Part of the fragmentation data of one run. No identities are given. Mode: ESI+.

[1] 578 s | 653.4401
84.9936 / 6; 119.0555 / 3; 133.0748 / 2; 144.0750 / 2; 151.0502 / 3; 169.1367 / 2; 203.0877 / 2; 207.0811 / 3; 271.1917 / 2; 276.2574 / 3; 293.1739 / 5; 331.2542 / 2; 337.1668 / 59; 338.1695 / 12; 339.1811 / 13; 339.2406 / 3; 353.1953 / 2; 397.1912 / 63; 398.1946 / 17; 399.2046 / 16; 399.2458 / 2; 400.2060 / 3; 401.2257 / 2; 422.2603 / 2; 514.4930 / 6; 532.5046 / 7; 593.4171 / 24; 594.4215 / 7; 595.4288 / 3; 596.4365 / 2; 597.4461 / 2; 650.4247 / 2; 650.5369 / 9; 651.4436 / 3; 651.5391 / 4; 653.4395 / 100

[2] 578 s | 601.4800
109.0717 / 1; 121.0726 / 1; 135.0897 / 1; 145.0758 / 1; 163.0880 / 1; 171.0922 / 1; 187.1294 / 1; 197.1146 / 1; 223.0734 / 1; 267.1046 / 1; 291.1810 / 1; 317.1937 / 1; 323.1805 / 1; 325.2017 / 1; 342.2029 / 1; 343.1812 / 1; 343.2145 / 5; 344.2206 / 1; 345.2319 / 7; 346.2367 / 2; 347.2109 / 1; 347.2441 / 2; 351.1816 / 1; 515.4068 / 2; 537.4667 / 1; 538.4648 / 1; 541.4174 / 1; 557.4986 / 1; 581.4536 / 3; 582.4559 / 2; 583.4786 / 1; 598.4495 / 6; 598.5003 / 2; 599.3249 / 1; 599.4619 / 22; 601.4794 / 100

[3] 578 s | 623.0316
289.9316 / 6; 331.9445 / 7; 351.9496 / 6; 353.9444 / 4; 365.1989 / 4; 369.1944 / 15; 373.9587 / 5; 393.9630 / 15; 413.9698 / 10; 415.9656 / 11; 455.9830 / 12; 475.9892 / 15; 477.9850 / 28; 478.9843 / 4; 540.0027 / 76; 541.0076 / 11; 558.0168 / 26; 559.0253 / 4; 623.0322 / 100

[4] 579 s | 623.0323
269.9231 / 4; 289.9293 / 5; 290.9164 / 4; 291.9270 / 4; 329.9485 / 4; 331.9432 / 11; 351.9516 / 7; 353.9460 / 5; 369.1963 / 16; 393.9633 / 19; 413.9684 / 10; 415.9644 / 11; 455.9848 / 13; 457.9798 / 7; 475.9884 / 16; 477.9859 / 32; 478.9864 / 4; 540.0038 / 83; 541.0062 / 10; 558.0146 / 29; 621.4249 / 4; 621.4618 / 4; 623.0323 / 100

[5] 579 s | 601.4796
105.0383 / 2; 119.0593 / 1; 123.0124 / 1; 147.0917 / 1; 149.0729 / 1; 157.0763 / 1; 159.0922 / 1; 163.0900 / 2; 165.0659 / 1; 217.1410 / 1; 249.1499 / 1; 283.1015 / 1; 285.2042 / 2; 299.1849 / 1; 323.1882 / 2; 325.2025 / 2; 341.2064 / 1; 343.2145 / 12; 344.2177 / 5; 345.2290 / 12; 346.2373 / 3; 347.2062 / 1; 347.2450 / 1; 349.1938 / 1; 349.2566 / 1; 515.3997 / 4; 537.4626 / 3; 538.4678 / 2; 581.4546 / 12; 582.4532 / 3; 583.4631 / 2; 598.4543 / 13; 599.4634 / 50; 601.4793 / 100

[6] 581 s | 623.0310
125.9633 / 4; 269.9218 / 4; 289.9284 / 5; 290.9135 / 4; 331.9443 / 11; 351.9517 / 8; 369.1953 / 5; 393.9638 / 16; 413.9690 / 11; 415.9674 / 12; 455.9823 / 16; 457.9811 / 6; 475.9891 / 17; 477.9853 / 26; 540.0040 / 73; 541.0057 / 8; 558.0160 / 23; 606.6191 / 4; 620.4553 / 4; 621.4125 / 4; 621.4540 / 3; 623.0309 / 100

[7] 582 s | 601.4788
145.0756 / 2; 147.0556 / 3; 149.1100 / 3; 163.1230 / 3; 171.0972 / 3; 179.0824 / 2; 181.0608 / 4; 213.1428 / 2; 215.1610 / 2; 278.1728 / 2; 283.1921 / 4; 289.1658 / 4; 325.1638 / 2; 325.1992 / 4; 341.1965 / 2; 342.1975 / 6; 343.2144 / 20; 345.1924 / 4; 345.2324 / 16; 346.1959 / 3; 346.2398 / 3; 347.2437 / 3; 351.1755 / 2; 503.3712 / 3; 543.4775 / 2; 554.4594 / 2; 557.5042 / 2; 581.4464 / 5; 582.4570 / 3; 585.4468 / 4; 586.4550 / 3; 598.4509 / 24; 598.5098 / 7; 599.3431 / 3; 599.4628 / 100; 601.4794 / 87

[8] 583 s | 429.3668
81.0353 / 3; 90.9446 / 3; 95.0527 / 4; 123.0885 / 3; 137.0686 / 10; 139.0494 / 4; 145.0774 / 3; 149.0707 / 20; 150.0745 / 3; 151.0513 / 3; 159.0936 / 4; 163.0886 / 24; 165.0681 / 100; 166.0707 / 10; 173.0737 / 5; 175.0881 / 4; 177.0682 / 16; 178.1086 / 3; 179.0837 / 3; 181.0617 / 2; 184.0528 / 4; 187.0904 / 3; 189.1073 / 4; 191.0882 / 18; 197.0575 / 3; 201.1042 / 4; 205.1030 / 28; 206.1069 / 4; 209.0597 / 3; 219.1186 / 6; 220.1236 / 4; 233.1402 / 4; 237.0971 / 4; 373.2987 / 2; 427.2955 / 5; 429.3682 / 20

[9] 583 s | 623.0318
289.9303 / 6; 331.9445 / 9; 351.9509 / 6; 393.9621 / 14; 413.9705 / 11; 415.9674 / 13; 455.9806 / 17; 457.9831 / 6; 475.9871 / 18; 477.9856 / 33; 478.9852 / 5; 540.0031 / 83; 541.0092 / 7; 558.0150 / 25; 621.4462 / 5; 623.0320 / 100

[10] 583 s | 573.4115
95.0540 / 2; 107.0554 / 1; 119.0562 / 2; 133.0748 / 2; 135.0516 / 2; 159.0936 / 2; 161.1095 / 2; 177.1063 / 1; 184.8701 / 1; 185.1092 / 1; 199.1283 / 1; 203.1233 / 5; 204.1280 / 1; 217.1000 / 1; 221.1007 / 1; 224.0792 / 1; 245.1387 / 1; 277.1673 / 32; 278.1703 / 7; 299.1501 / 5; 315.1793 / 2; 317.1609 / 23; 318.1634 / 6; 319.1746 / 2; 319.2122 / 2; 320.1699 / 1; 325.2042 / 4; 441.3291 / 1; 515.3705 / 3; 555.4019 / 10; 556.4066 / 3; 570.4143 / 3; 570.4484 / 2; 571.3214 / 2; 571.4265 / 13; 573.4102 / 100

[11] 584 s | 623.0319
287.9335 / 6; 289.9290 / 7; 290.9151 / 8; 291.9244 / 4; 308.2844 / 4; 329.9479 / 4; 331.9407 / 12; 351.9497 / 9; 353.9454 / 5; 369.1995 / 5; 371.2102 / 4; 373.9577 / 5; 393.9623 / 20; 413.9687 / 13; 415.9669 / 14; 416.9483 / 4; 455.9793 / 15; 457.9795 / 6; 475.9899 / 22; 477.9845 / 41; 478.9915 / 4; 540.0042 / 86; 541.0078 / 14; 558.0146 / 31; 559.0187 / 4; 621.4429 / 6; 623.0319 / 100

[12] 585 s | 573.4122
99.0149 / 2; 121.0726 / 6; 133.0713 / 3; 135.0909 / 2; 137.0307 / 2; 139.0486 / 3; 149.1111 / 3; 161.0719 / 4; 173.1097 / 3; 177.0964 / 2; 179.0828 / 3; 181.0624 / 4; 223.1328 / 4; 233.0955 / 3; 263.1457 / 2; 267.1143 / 2; 277.1677 / 24; 278.1706 / 5; 281.1255 / 2; 289.1297 / 3; 299.1457 / 11; 314.2577 / 3; 315.1849 / 7; 317.1592 / 38; 317.1974 / 10; 318.1642 / 8; 318.2507 / 2; 319.2085 / 5; 323.1890 / 7; 441.3320 / 3; 555.3981 / 18; 556.4063 / 6; 570.4453 / 6; 571.3319 / 3; 571.4311 / 34; 573.4117 / 100

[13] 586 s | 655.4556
84.9935 / 3; 105.0371 / 2; 135.0891 / 2; 147.0896 / 2; 151.0514 / 4; 159.0920 / 3; 201.1420 / 2; 207.0798 / 3; 213.1452 / 2; 276.2514 / 3; 325.1958 / 2; 334.2984 / 2; 339.1823 / 54; 340.1868 / 16; 341.1972 / 5; 355.2206 / 3; 397.1948 / 2; 397.2238 / 2; 399.2071 / 79; 400.2100 / 20; 401.2200 / 5; 401.2646 / 2; 514.4974 / 4; 532.5078 / 5; 533.5145 / 2; 595.4345 / 16; 596.4321 / 7; 597.4457 / 5; 652.4673 / 3; 653.4751 / 10; 655.4550 / 100

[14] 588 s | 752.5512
149.1070 / 1; 163.9853 / 2; 184.0531 / 5; 196.0515 / 2; 203.1592 / 1; 307.2853 / 2; 321.2990 / 1; 361.2654 / 5; 362.2683 / 2; 372.2806 / 6; 383.3577 / 2; 392.2934 / 2; 432.3057 / 5; 436.2808 / 5; 494.2918 / 1; 496.3019 / 4; 497.3067 / 2; 528.4887 / 2; 529.4898 / 1; 613.5546 / 2; 617.4980 / 2; 628.5333 / 4; 629.5275 / 2; 687.4752 / 2; 688.5505 / 22; 689.5551 / 13; 690.5556 / 2; 692.5321 / 6; 693.5363 / 5; 695.5301 / 1; 749.3957 / 2; 749.5153 / 3; 749.6024 / 1; 750.5347 / 7; 750.6331 / 2; 752.5488 / 100

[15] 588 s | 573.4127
67.0167 / 2; 109.0710 / 3; 121.0753 / 3; 123.0522 / 3; 145.0750 / 2; 159.0960 / 2; 173.1126 / 2; 181.0630 / 4; 201.1465 / 2; 209.0592 / 3; 265.0887 / 3; 269.1808 / 2; 269.2087 / 3; 277.1673 / 22; 278.1698 / 7; 289.1287 / 4; 299.1482 / 5; 307.1414 / 3; 315.1821 / 14; 316.1861 / 3; 317.1625 / 7; 317.1996 / 16; 318.1653 / 6; 318.2013 / 4; 320.1754 / 2; 323.1840 / 6; 329.1499 / 4; 437.1946 / 2; 555.3996 / 18; 556.4100 / 6; 557.4327 / 2; 570.3041 / 2; 570.4188 / 25; 571.2950 / 2; 571.4337 / 76; 573.4131 / 100

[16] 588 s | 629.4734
109.0697 / 2; 135.0528 / 2; 163.0853 / 2; 175.0873 / 3; 193.0640 / 3; 209.1658 / 2; 211.1301 / 2; 219.1199 / 3; 265.0913 / 3; 283.1008 / 2; 311.2154 / 4; 315.1836 / 3; 317.1963 / 2; 327.2155 / 3; 329.2072 / 2; 341.1577 / 2; 357.2157 / 2; 371.2117 / 20; 372.2127 / 3; 373.2261 / 71; 374.2289 / 13; 375.2307 / 4; 376.2479 / 2; 377.2878 / 3; 569.4525 / 2; 571.4250 / 2; 571.4635 / 3; 583.4341 / 5; 595.5238 / 2; 626.2947 / 2; 626.4427 / 8; 626.5320 / 12; 627.3387 / 3; 627.4532 / 31; 627.5378 / 9; 629.4728 / 100

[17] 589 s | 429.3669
95.0536 / 3; 135.0538 / 4; 137.0689 / 4; 139.0492 / 2; 149.0716 / 10; 151.0508 / 3; 159.0943 / 2; 163.0883 / 19; 164.0909 / 3; 165.0675 / 100; 166.0699 / 14; 167.0482 / 3; 173.1108 / 3; 175.0906 / 6; 177.0697 / 14; 177.1046 / 4; 179.0855 / 3; 187.0914 / 7; 189.1077 / 5; 191.0856 / 17; 192.0880 / 2; 193.0975 / 2; 201.1085 / 6; 205.1027 / 20; 215.1213 / 4; 219.1201 / 11; 233.1362 / 5; 247.1544 / 2; 275.1896 / 3; 289.2042 / 3; 401.3349 / 2; 427.2980 / 4; 429.3672 / 20

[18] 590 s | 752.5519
104.0740 / 5; 121.0739 / 6; 135.0907 / 5; 149.1076 / 4; 175.1277 / 4; 184.0527 / 21; 276.2542 / 4; 321.3028 / 5; 341.1942 / 4; 359.2531 / 4; 361.2631 / 11; 362.2660 / 6; 372.2761 / 5; 383.3615 / 4; 392.2849 / 6; 432.3038 / 11; 436.2767 / 4; 496.2992 / 11; 529.4845 / 4; 581.4501 / 5; 613.5624 / 6; 626.5230 / 4; 628.5211 / 6; 687.4775 / 4; 688.4878 / 4; 688.5480 / 34; 689.5541 / 11; 690.5208 / 4; 690.5521 / 4; 692.5155 / 7; 693.5287 / 4; 695.4977 / 4; 749.5158 / 17; 750.5286 / 15; 750.5830 / 10; 752.5503 / 100

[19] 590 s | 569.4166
105.0380 / 2; 109.0729 / 7; 135.0910 / 2; 139.0480 / 2; 143.0583 / 3; 147.0902 / 4; 159.0959 / 2; 161.1097 / 3; 168.0748 / 2; 205.1420 / 3; 221.0947 / 2; 259.1917 / 2; 277.1686 / 2; 282.2594 / 2; 283.2684 / 4; 291.1411 / 2; 311.1260 / 3; 311.1800 / 4; 311.3021 / 4; 313.1702 / 8; 313.2097 / 3; 315.1812 / 24; 316.1804 / 4; 317.1983 / 6; 323.1282 / 2; 477.2114 / 4; 555.3982 / 4; 566.3809 / 3; 566.4236 / 9; 566.6222 / 6; 567.2693 / 2; 567.3102 / 5; 567.4032 / 18; 567.5078 / 3; 567.6283 / 4; 569.4164 / 100

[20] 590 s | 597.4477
95.0523 / 1; 121.0732 / 1; 155.0808 / 1; 203.1240 / 1; 237.0926 / 2; 238.2363 / 7; 239.2393 / 2; 277.1652 / 3; 280.2505 / 4; 297.2789 / 8; 298.2747 / 1; 323.1830 / 2; 325.2041 / 2; 327.2166 / 1; 337.1625 / 1; 338.1696 / 1; 339.1822 / 8; 339.2207 / 2; 339.2895 / 13; 340.2920 / 2; 341.1967 / 12; 342.2063 / 2; 343.2141 / 10; 344.2194 / 2; 345.2281 / 3; 351.1671 / 1; 357.3050 / 1; 459.3795 / 1; 577.4161 / 1; 581.4470 / 1; 583.4652 / 4; 594.4285 / 2; 594.5181 / 1; 595.3019 / 2; 595.4323 / 39; 597.4483 / 100

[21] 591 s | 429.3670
109.0711 / 2; 135.0550 / 3; 137.0692 / 5; 139.0495 / 2; 149.0708 / 12; 159.0936 / 4; 163.0879 / 18; 165.0678 / 100; 166.0714 / 12; 167.0477 / 3; 173.0734 / 3; 173.1098 / 2; 175.0896 / 6; 177.0695 / 18; 177.1048 / 3; 178.0724 / 2; 179.0838 / 3; 187.0910 / 4; 189.1080 / 3; 191.0866 / 17; 192.0886 / 2; 201.1077 / 3; 205.1026 / 16; 219.1201 / 9; 233.1375 / 5; 247.1535 / 2; 275.1871 / 4; 303.2196 / 3; 429.3669 / 11

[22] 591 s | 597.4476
147.0916 / 1; 193.0631 / 1; 238.2359 / 2; 277.1681 / 1; 280.2461 / 1; 297.2787 / 1; 325.2003 / 1; 337.1703 / 1; 338.1706 / 2; 339.1827 / 3; 339.2901 / 3; 340.1832 / 1; 340.2982 / 1; 341.2001 / 5; 342.2065 / 2; 343.2154 / 4; 344.2159 / 1; 345.2255 / 1; 459.3803 / 1; 539.4068 / 1; 577.4176 / 1; 581.4494 / 1; 583.4682 / 1; 594.4266 / 1; 594.4548 / 1; 594.6794 / 1; 595.3068 / 1; 595.4326 / 9; 597.4482 / 100

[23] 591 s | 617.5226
131.0582 / 4; 173.1068 / 3; 267.9286 / 3; 287.9344 / 4; 289.9322 / 6; 291.9258 / 5; 329.9455 / 3; 331.9461 / 9; 333.9409 / 4; 337.1673 / 4; 345.2326 / 8; 351.9492 / 11; 354.9370 / 3; 357.2000 / 4; 359.2147 / 13; 360.2248 / 6; 361.2288 / 4; 361.2734 / 51; 362.2804 / 9; 365.1991 / 3; 373.9583 / 4; 393.9650 / 10; 395.9554 / 3; 413.9687 / 9; 455.9788 / 12; 457.9763 / 3; 475.9875 / 11; 477.9866 / 20; 513.3837 / 4; 540.0039 / 60; 556.4358 / 3; 558.0148 / 20; 614.4813 / 13; 615.4893 / 97; 615.5787 / 8; 617.5216 / 100

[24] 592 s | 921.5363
305.9680 / 9; 306.9744 / 2; 565.1963 / 4; 582.2401 / 2; 583.2128 / 6; 584.2080 / 2; 593.1943 / 7; 594.1947 / 4; 597.4475 / 3; 599.2878 / 3; 611.2432 / 4; 625.2213 / 100; 626.2248 / 49; 627.2207 / 42; 628.2220 / 11; 629.2234 / 2; 639.2894 / 2; 642.2238 / 10; 643.2321 / 44; 644.2371 / 18; 645.2316 / 18; 646.2351 / 5; 778.5837 / 7; 779.5872 / 6; 903.5234 / 12; 904.5245 / 7; 905.5165 / 4; 918.5374 / 5; 919.5434 / 3; 921.5338 / 12

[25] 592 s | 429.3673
81.0348 / 2; 119.0577 / 2; 135.0538 / 3; 137.0689 / 4; 139.0495 / 2; 149.0707 / 14; 151.0519 / 2; 159.0915 / 2; 163.0880 / 18; 164.0917 / 2; 165.0679 / 100; 166.0713 / 12; 173.1098 / 2; 175.0892 / 6; 177.0690 / 16; 177.1057 / 3; 179.0848 / 2; 187.0896 / 3; 189.1071 / 2; 191.0867 / 18; 192.0890 / 3; 201.1086 / 5; 205.1026 / 16; 219.1194 / 9; 233.1367 / 5; 247.1538 / 3; 275.1866 / 2; 303.2186 / 2; 429.3662 / 12

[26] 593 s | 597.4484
107.0559 / 1; 123.0138 / 1; 237.0574 / 1; 238.2366 / 1; 265.0951 / 1; 277.1644 / 1; 280.2499 / 1; 297.2785 / 1; 325.2049 / 1; 339.1832 / 1; 339.2910 / 1; 340.1853 / 1; 341.1979 / 5; 342.2038 / 2; 343.2155 / 5; 344.2180 / 1; 345.2282 / 1; 416.3208 / 1; 459.3753 / 1; 537.4510 / 1; 539.4821 / 1; 579.4362 / 1; 581.4538 / 2; 582.4640 / 1; 583.4697 / 3; 594.4175 / 1; 595.4321 / 5; 597.4481 / 100

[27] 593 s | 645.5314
91.0229 / 3; 93.0358 / 4; 97.0705 / 4; 109.0708 / 3; 119.0567 / 3; 121.0730 / 4; 123.0522 / 4; 126.0030 / 5; 133.0727 / 4; 135.0911 / 5; 256.2509 / 8; 262.2390 / 52; 263.2416 / 8; 264.2544 / 81; 265.2574 / 11; 280.2498 / 42; 281.2535 / 8; 282.2694 / 3; 386.2275 / 3; 387.2360 / 3; 392.2508 / 4; 500.4804 / 67; 501.4849 / 24; 502.4957 / 91; 503.4987 / 29; 504.4980 / 7; 518.4914 / 71; 519.4922 / 31; 520.5050 / 100; 521.5093 / 36; 522.5175 / 8; 583.4595 / 7; 625.4976 / 4; 627.5234 / 4; 642.4775 / 14; 643.4756 / 24

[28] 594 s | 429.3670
95.0527 / 2; 109.0703 / 3; 121.0734 / 3; 135.0526 / 3; 137.0691 / 6; 139.0499 / 4; 149.0716 / 14; 151.0487 / 3; 159.0929 / 3; 163.0878 / 22; 164.0924 / 2; 165.0680 / 100; 166.0718 / 13; 173.0763 / 2; 173.1107 / 2; 175.0887 / 5; 177.0694 / 21; 177.1028 / 5; 178.0718 / 3; 187.0912 / 5; 187.1250 / 3; 189.1045 / 2; 191.0862 / 19; 201.1102 / 2; 203.1249 / 2; 205.1029 / 19; 206.1053 / 2; 219.1198 / 10; 233.1371 / 3; 247.1551 / 2; 261.1724 / 2; 275.1866 / 3; 303.2201 / 3; 401.3319 / 3; 427.2954 / 3; 429.3671 / 15

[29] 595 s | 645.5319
81.0354 / 5; 97.0666 / 4; 107.0562 / 4; 109.0727 / 5; 121.0737 / 8; 133.0757 / 4; 256.2465 / 3; 262.2393 / 35; 263.2438 / 7; 264.2548 / 69; 265.2567 / 14; 277.1708 / 4; 279.1057 / 4; 280.2497 / 42; 281.2563 / 10; 359.2115 / 4; 386.2303 / 4; 387.2511 / 6; 392.2464 / 8; 500.4798 / 62; 501.4812 / 23; 502.4957 / 90; 503.4994 / 38; 504.5012 / 8; 518.4904 / 60; 519.4944 / 18; 520.5056 / 100; 521.5096 / 50; 522.5099 / 9; 583.4787 / 5; 584.4663 / 3; 585.4816 / 6; 627.5208 / 4; 642.4762 / 11; 643.3454 / 3; 643.4583 / 49

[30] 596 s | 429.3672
95.0512 / 3; 135.0536 / 2; 137.0683 / 3; 139.0482 / 2; 145.0776 / 2; 149.0708 / 10; 150.0732 / 2; 151.0509 / 3; 159.0945 / 3; 161.0743 / 3; 163.0527 / 2; 163.0881 / 20; 165.0677 / 100; 166.0720 / 12; 173.1083 / 3; 175.0897 / 5; 177.0686 / 23; 179.0818 / 4; 187.0909 / 4; 187.1284 / 2; 188.0959 / 2; 189.1036 / 3; 191.0854 / 14; 192.0897 / 2; 201.1084 / 2; 203.0864 / 2; 205.1015 / 14; 215.1230 / 2; 219.1196 / 9; 233.1384 / 5; 247.1557 / 3; 261.1713 / 3; 289.1995 / 3; 303.2196 / 3; 427.2973 / 3; 429.3660 / 16

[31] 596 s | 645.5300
81.0346 / 3; 95.0526 / 4; 133.0745 / 4; 135.0934 / 4; 149.1064 / 4; 247.2276 / 4; 256.2482 / 4; 262.2377 / 35; 264.2536 / 63; 265.2542 / 8; 277.1647 / 4; 280.2501 / 31; 327.2206 / 4; 334.3037 / 3; 356.1861 / 4; 386.2272 / 4; 389.2593 / 4; 392.2476 / 4; 500.4803 / 40; 501.4844 / 12; 502.4936 / 84; 503.4976 / 28; 504.5071 / 7; 518.4902 / 57; 519.4937 / 20; 520.5052 / 82; 521.5062 / 33; 522.5115 / 8; 583.4736 / 8; 584.4743 / 4; 585.4828 / 5; 625.5060 / 5; 627.5108 / 6; 628.5222 / 4; 642.4794 / 17; 643.4562 / 100

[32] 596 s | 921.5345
305.9695 / 6; 549.2100 / 2; 565.1970 / 5; 582.2017 / 2; 583.2143 / 4; 584.2144 / 2; 585.2134 / 2; 593.1932 / 5; 594.1995 / 3; 595.1930 / 4; 599.2875 / 3; 625.2214 / 100; 626.2242 / 39; 627.2206 / 42; 628.2233 / 15; 642.2247 / 13; 643.2319 / 43; 644.2326 / 20; 645.2333 / 15; 646.2427 / 5; 750.5130 / 2; 903.5225 / 13; 904.5250 / 10; 905.5221 / 7; 906.5187 / 3; 918.5842 / 3; 919.5798 / 4; 921.5367 / 14

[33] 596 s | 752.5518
95.0525 / 3; 184.0517 / 5; 276.2559 / 4; 361.2665 / 5; 383.3642 / 2; 493.2721 / 6; 497.3051 / 15; 498.3104 / 4; 581.4532 / 2; 688.5530 / 5; 749.5208 / 100; 750.5248 / 47; 752.5503 / 15

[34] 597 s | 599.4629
107.0553 / 2; 145.0782 / 2; 181.0599 / 3; 196.1122 / 2; 238.0951 / 2; 252.1150 / 2; 263.1119 / 2; 281.1304 / 2; 323.1939 / 2; 325.2036 / 3; 327.2200 / 2; 329.1474 / 2; 339.1840 / 2; 340.1871 / 3; 341.1992 / 27; 342.2014 / 8; 343.1755 / 2; 343.2133 / 23; 344.2189 / 5; 345.1922 / 2; 345.2302 / 10; 346.2359 / 2; 347.2491 / 2; 434.3507 / 2; 543.4745 / 2; 579.4347 / 2; 581.4514 / 5; 582.4524 / 2; 583.4633 / 4; 584.4703 / 2; 596.4404 / 14; 596.5975 / 2; 597.2792 / 2; 597.3502 / 3; 597.4499 / 75; 599.4629 / 100

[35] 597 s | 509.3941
150.1118 / 1; 151.0477 / 1; 151.0842 / 1; 173.1011 / 1; 175.0515 / 1; 179.0808 / 1; 181.0616 / 1; 205.0598 / 1; 209.0985 / 1; 223.0423 / 1; 223.0750 / 1; 235.0724 / 1; 236.2205 / 1; 237.0933 / 1; 239.1037 / 1; 251.1106 / 1; 256.2486 / 1; 263.1079 / 1; 277.1291 / 1; 289.1606 / 1; 295.1050 / 1; 307.0983 / 1; 323.1357 / 1; 334.1221 / 1; 337.1556 / 1; 337.1911 / 1; 339.1655 / 1; 349.2227 / 1; 351.1629 / 1; 356.3768 / 1; 381.1794 / 1; 448.2350 / 1; 449.2010 / 1; 449.2806 / 1; 507.3192 / 2; 509.3939 / 100

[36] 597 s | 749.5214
81.0349 / 1; 184.0520 / 7; 185.0549 / 1; 243.0664 / 1; 313.2612 / 2; 314.2675 / 1; 361.2617 / 1; 377.2229 / 1; 383.3564 / 1; 384.3634 / 1; 475.3226 / 1; 493.2734 / 6; 494.2768 / 2; 495.2811 / 1; 497.3058 / 14; 498.3089 / 4; 499.3113 / 1; 746.5804 / 1; 747.5172 / 1; 747.5620 / 1; 747.6013 / 1; 749.5208 / 100

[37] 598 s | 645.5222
109.0716 / 4; 111.0885 / 3; 121.0730 / 4; 133.0748 / 4; 135.0896 / 6; 193.0986 / 3; 256.2451 / 4; 262.2396 / 34; 263.2416 / 9; 264.2544 / 80; 265.2585 / 17; 280.2516 / 38; 281.2522 / 9; 327.2173 / 4; 352.3083 / 3; 357.1936 / 4; 387.2429 / 6; 389.2585 / 3; 392.2524 / 5; 500.4785 / 46; 501.4842 / 23; 502.4947 / 100; 503.4992 / 31; 504.5061 / 5; 518.4897 / 56; 519.4955 / 19; 520.5074 / 97; 521.5069 / 38; 522.5201 / 8; 583.4658 / 9; 585.4792 / 7; 609.4496 / 4; 627.5155 / 5; 642.4847 / 18; 643.3477 / 4; 643.4587 / 86

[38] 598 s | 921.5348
305.9706 / 3; 565.2004 / 4; 583.2151 / 5; 584.2108 / 2; 585.2050 / 3; 593.1936 / 8; 625.2213 / 100; 626.2242 / 41; 627.2202 / 36; 628.2238 / 10; 639.2812 / 3; 642.2230 / 9; 643.2322 / 42; 644.2349 / 19; 645.2311 / 17; 646.2357 / 5; 749.5201 / 4; 750.5264 / 8; 751.5320 / 3; 903.5213 / 11; 904.5271 / 7; 905.5236 / 7; 918.5333 / 3; 919.5548 / 4; 921.5361 / 10

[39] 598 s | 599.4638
111.0858 / 1; 125.0697 / 2; 135.0884 / 2; 147.0919 / 1; 151.0894 / 1; 157.0775 / 2; 159.0934 / 2; 167.0856 / 1; 181.0660 / 2; 197.0576 / 1; 277.1649 / 2; 297.1739 / 1; 299.1865 / 1; 323.1921 / 2; 325.1219 / 1; 327.1763 / 1; 327.2209 / 1; 339.1907 / 3; 340.1871 / 3; 341.1981 / 16; 342.1985 / 3; 343.2145 / 16; 344.2171 / 5; 345.1999 / 2; 345.2294 / 5; 346.2310 / 1; 347.2431 / 2; 541.4141 / 1; 581.4438 / 2; 582.4567 / 1; 583.4704 / 1; 596.4387 / 11; 596.5890 / 1; 597.3250 / 4; 597.4479 / 54; 599.4640 / 100

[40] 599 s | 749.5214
105.0400 / 1; 121.0738 / 1; 123.0899 / 1; 149.1097 / 1; 161.1064 / 1; 184.0528 / 19; 185.0197 / 1; 185.0553 / 3; 239.2235 / 2; 243.0649 / 1; 313.2668 / 2; 321.3024 / 1; 325.2020 / 1; 327.2178 / 1; 347.2464 / 1; 361.2629 / 3; 377.2207 / 2; 378.2234 / 1; 379.2349 / 1; 383.3591 / 2; 384.3599 / 1; 392.2908 / 1; 475.3198 / 1; 493.2747 / 7; 494.2795 / 2; 495.2863 / 1; 497.3055 / 20; 498.3100 / 5; 499.3015 / 1; 581.4478 / 2; 582.4573 / 1; 583.4718 / 1; 746.5895 / 4; 747.4476 / 1; 747.5715 / 2; 749.5209 / 100

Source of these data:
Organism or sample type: Sarcophyton glaucum
Mass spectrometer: maXis
Preparation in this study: Dried coral extracted with dichloromethane-methanol (1:1); reverse phase C18 LC, ESI positive, maXis QTOF; technical replicates and duplicate injections; internal standard added.
Material: soft coral crude extract
Latitude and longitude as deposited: 7.27 N, 134.53 E
Method: C18 reverse phase, ESI positive, maXis
Extract: dichloromethane-methanol (1:1)
Strain: S. glaucum clade F
Setting: Short Drop-Off
Title: Sarcophyton coral samples from Palau
Accession: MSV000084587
